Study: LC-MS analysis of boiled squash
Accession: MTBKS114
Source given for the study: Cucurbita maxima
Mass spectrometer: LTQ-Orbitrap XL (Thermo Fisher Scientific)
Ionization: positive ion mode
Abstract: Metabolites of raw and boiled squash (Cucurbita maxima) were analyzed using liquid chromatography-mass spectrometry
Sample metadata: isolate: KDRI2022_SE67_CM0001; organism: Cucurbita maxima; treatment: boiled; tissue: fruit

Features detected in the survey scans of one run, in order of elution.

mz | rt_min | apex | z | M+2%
174.076 | 13.83 | 6.1e4 | - | -
259.079 | 13.83 | 6.1e4 | - | -
298.114 | 13.91 | 4.5e5 | 1 | -
590.244 | 13.91 | 1.3e5 | 1 | -
213.091 | 13.91 | 1.2e5 | 1 | -
309.094 | 13.91 | 6.7e4 | - | -
325.068 | 13.91 | 6.5e4 | - | -
306.086 | 13.91 | 6.4e4 | - | -
429.139 | 13.91 | 6.0e4 | - | -
595.200 | 13.91 | 5.5e4 | 1 | -
367.211 | 13.91 | 5.5e4 | - | -
153.041 | 13.94 | 1.2e5 | - | -
183.547 | 13.94 | 7.8e4 | - | -
269.088 | 13.94 | 6.9e4 | - | -
348.129 | 13.94 | 6.1e4 | - | -
696.292 | 14.00 | 9.2e4 | - | -
402.197 | 14.00 | 8.4e4 | - | -
239.102 | 14.00 | 6.4e4 | - | -
679.265 | 14.00 | 5.5e4 | - | -
173.076 | 14.03 | 2.7e5 | 2 | -
150.073 | 14.03 | 1.2e5 | - | -
345.144 | 14.03 | 1.1e5 | - | -
363.126 | 14.03 | 9.7e4 | 1 | -
295.102 | 14.03 | 7.4e4 | - | -
235.176 | 14.06 | 9.5e4 | - | -
340.150 | 14.06 | 6.7e4 | - | -
378.133 | 14.06 | 5.5e4 | - | -
540.612 | 14.09 | 4.7e5 | 3 | -
140.034 | 14.09 | 1.1e5 | - | -
420.107 | 14.09 | 8.9e4 | - | -
282.120 | 14.09 | 7.6e4 | - | -
267.144 | 14.09 | 7.3e4 | - | -
688.156 | 14.12 | 1.8e5 | 1 | -
344.582 | 14.12 | 9.3e4 | - | -
374.939 | 14.15 | 7.8e4 | - | -
499.583 | 14.15 | 5.6e4 | - | -
309.118 | 14.17 | 1.0e5 | - | -
421.168 | 14.17 | 8.5e4 | - | -
247.129 | 14.17 | 8.1e4 | - | -
217.155 | 14.17 | 7.2e4 | - | -
237.133 | 14.20 | 4.8e5 | 1 | -
413.144 | 14.20 | 4.6e5 | 1 | -
377.123 | 14.20 | 4.6e5 | 1 | -
560.183 | 14.20 | 3.0e5 | 1 | -
416.212 | 14.20 | 3.0e5 | 1 | -
435.126 | 14.20 | 2.8e5 | 1 | -
825.281 | 14.20 | 2.5e5 | 1 | -
828.350 | 14.20 | 1.8e5 | 1 | -
842.308 | 14.20 | 1.6e5 | 1 | -
472.181 | 14.20 | 1.4e5 | 1 | -
458.202 | 14.20 | 8.9e4 | 1 | -
451.100 | 14.20 | 6.9e4 | 1 | -
391.218 | 14.20 | 6.3e4 | - | -
444.244 | 14.20 | 5.5e4 | - | -
434.123 | 14.23 | 4.5e5 | - | -
1016.484 | 14.23 | 1.9e5 | 2 | -
665.255 | 14.23 | 9.3e4 | 1 | -
1021.418 | 14.23 | 6.4e4 | 1 | -
454.170 | 14.23 | 5.7e4 | - | -
298.114 | 14.26 | 8.8e4 | - | -
235.170 | 14.26 | 6.3e4 | - | -
426.162 | 14.28 | 1.3e5 | 1 | -
207.050 | 14.28 | 9.4e4 | - | -
224.076 | 14.28 | 8.2e4 | - | -
172.153 | 14.28 | 6.5e4 | - | -
476.176 | 14.31 | 2.8e5 | 1 | -
202.107 | 14.31 | 6.7e4 | - | -
443.154 | 14.34 | 1.2e5 | - | -
235.185 | 14.34 | 1.1e5 | 1 | -
259.129 | 14.34 | 8.9e4 | - | -
344.137 | 14.37 | 1.0e5 | - | -
231.628 | 14.37 | 7.4e4 | 2 | -
145.050 | 14.40 | 4.0e5 | - | -
295.102 | 14.40 | 3.3e5 | 1 | -
400.217 | 14.40 | 2.6e5 | 1 | -
377.142 | 14.40 | 2.3e5 | 1 | -
726.339 | 14.40 | 1.3e5 | - | -
355.160 | 14.40 | 1.3e5 | - | -
731.294 | 14.40 | 1.1e5 | - | -
223.118 | 14.40 | 1.1e5 | - | -
393.115 | 14.40 | 1.0e5 | - | -
987.492 | 14.40 | 9.7e4 | 2 | -
784.324 | 14.40 | 8.7e4 | 1 | -
259.081 | 14.40 | 7.6e4 | - | -
197.057 | 14.40 | 6.6e4 | - | -
211.079 | 14.43 | 5.1e5 | 1 | -
564.228 | 14.43 | 4.9e5 | 1 | -
534.239 | 14.43 | 2.3e5 | 1 | -
166.086 | 14.46 | 1.3e5 | - | -
261.090 | 14.46 | 1.2e5 | 1 | -
190.107 | 14.46 | 9.0e4 | - | -
726.282 | 14.46 | 7.8e4 | - | -
382.171 | 14.46 | 6.4e4 | - | -
233.149 | 14.46 | 5.7e4 | - | -
250.128 | 14.46 | 5.6e4 | - | -
628.260 | 14.48 | 5.0e5 | 1 | -
192.065 | 14.48 | 3.3e5 | 1 | -
164.071 | 14.48 | 2.9e5 | 1 | -
622.213 | 14.48 | 2.8e5 | 1 | -
419.145 | 14.48 | 2.6e5 | - | -
279.101 | 14.48 | 1.8e5 | 1 | -
419.191 | 14.48 | 1.5e5 | 1 | -
235.174 | 14.48 | 1.0e5 | - | -
221.117 | 14.48 | 9.5e4 | - | -
441.173 | 14.48 | 9.5e4 | 1 | -
239.128 | 14.48 | 5.9e4 | - | -
210.071 | 14.51 | 1.1e5 | - | -
245.065 | 14.51 | 5.7e4 | - | -
367.150 | 14.54 | 4.4e5 | 1 | -
215.048 | 14.54 | 3.5e5 | - | -
370.172 | 14.54 | 1.6e5 | - | -
235.176 | 14.54 | 8.0e4 | - | -
286.074 | 14.56 | 2.2e5 | 1 | -
250.093 | 14.56 | 1.2e5 | - | -
402.197 | 14.56 | 1.1e5 | 1 | -
399.186 | 14.56 | 8.9e4 | 1 | -
235.175 | 14.59 | 9.3e4 | - | -
322.198 | 14.59 | 6.4e4 | - | -
254.125 | 14.59 | 5.6e4 | - | -
397.170 | 14.59 | 5.5e4 | - | -
132.102 | 14.62 | 4.5e5 | - | -
436.181 | 14.62 | 3.5e5 | 1 | -
121.086 | 14.62 | 1.7e5 | - | -
434.123 | 14.62 | 1.3e5 | 1 | -
107.049 | 14.62 | 8.9e4 | - | -
297.108 | 14.62 | 6.8e4 | - | -
328.139 | 14.65 | 2.9e5 | 1 | -
492.184 | 14.68 | 1.2e5 | 1 | -
219.134 | 14.68 | 1.1e5 | - | -
413.202 | 14.74 | 1.6e5 | 1 | -
120.081 | 14.77 | 4.5e5 | - | -
442.192 | 14.77 | 2.0e5 | 1 | -
415.171 | 14.77 | 2.0e5 | 1 | -
447.147 | 14.77 | 1.5e5 | 1 | -
115.039 | 14.77 | 6.0e4 | - | -
215.103 | 14.77 | 6.0e4 | - | -
403.102 | 14.79 | 3.4e5 | 1 | -
421.113 | 14.79 | 3.2e5 | 1 | -
372.186 | 14.79 | 2.6e5 | 1 | -
385.091 | 14.79 | 6.3e4 | - | -
1038.479 | 14.79 | 5.9e4 | 2 | -
590.244 | 14.82 | 1.7e5 | 1 | -
494.205 | 14.82 | 7.2e4 | - | -
220.118 | 14.85 | 3.9e5 | - | -
520.239 | 14.85 | 2.7e5 | 1 | -
560.183 | 14.85 | 1.4e5 | 1 | -
990.445 | 14.85 | 8.9e4 | 1 | 15
492.190 | 14.85 | 6.9e4 | - | -
149.060 | 14.87 | 4.0e5 | 1 | -
785.317 | 14.87 | 9.3e4 | - | -
355.150 | 14.87 | 6.7e4 | - | -
420.126 | 14.90 | 2.9e5 | 1 | -
482.202 | 14.90 | 2.3e5 | 1 | -
331.165 | 14.90 | 1.3e5 | - | -
131.049 | 14.90 | 1.1e5 | - | -
261.087 | 14.90 | 9.9e4 | - | -
166.076 | 14.92 | 3.1e5 | - | -
166.095 | 14.92 | 2.7e5 | - | -
432.223 | 14.92 | 1.1e5 | - | -
421.745 | 14.92 | 8.3e4 | 2 | -
1266.776 | 14.92 | 6.5e4 | 1 | 42
460.181 | 14.94 | 7.3e4 | - | -
486.215 | 14.97 | 7.7e4 | - | -
359.103 | 14.99 | 8.3e4 | - | -
311.124 | 15.02 | 2.9e5 | 1 | -
262.092 | 15.02 | 1.9e5 | 1 | -
286.074 | 15.02 | 1.9e5 | - | -
357.716 | 15.02 | 1.1e5 | - | -
227.139 | 15.02 | 6.6e4 | - | -
203.139 | 15.02 | 5.5e4 | - | -
384.115 | 15.05 | 4.6e5 | 1 | -
240.180 | 15.05 | 2.5e5 | 1 | -
195.123 | 15.05 | 2.0e5 | - | -
391.138 | 15.05 | 1.1e5 | 1 | -
444.186 | 15.05 | 9.2e4 | 1 | -
409.149 | 15.05 | 6.1e4 | - | -
307.092 | 15.08 | 3.2e5 | 1 | -
231.097 | 15.08 | 1.5e5 | 1 | -
469.145 | 15.08 | 1.4e5 | 1 | -
486.172 | 15.08 | 9.7e4 | 1 | -
368.097 | 15.10 | 2.5e5 | 1 | -
235.175 | 15.10 | 1.2e5 | - | -
272.095 | 15.10 | 8.0e4 | - | -
192.065 | 15.10 | 7.2e4 | - | -
189.123 | 15.13 | 1.3e5 | - | -
312.130 | 15.13 | 8.1e4 | - | -
298.149 | 15.13 | 5.7e4 | - | -
355.150 | 15.16 | 1.5e5 | - | -
215.048 | 15.16 | 1.4e5 | 1 | -
233.150 | 15.16 | 7.4e4 | - | -
399.186 | 15.19 | 6.9e4 | 1 | -
219.134 | 15.22 | 1.9e5 | - | -
412.146 | 15.22 | 1.6e5 | 1 | -
188.038 | 15.22 | 1.6e5 | - | -
312.695 | 15.22 | 6.8e4 | - | -
254.160 | 15.22 | 5.9e4 | - | -
361.208 | 15.22 | 5.5e4 | - | -
227.103 | 15.25 | 2.8e5 | 1 | -
339.155 | 15.25 | 1.2e5 | 1 | -
361.110 | 15.25 | 8.8e4 | - | -
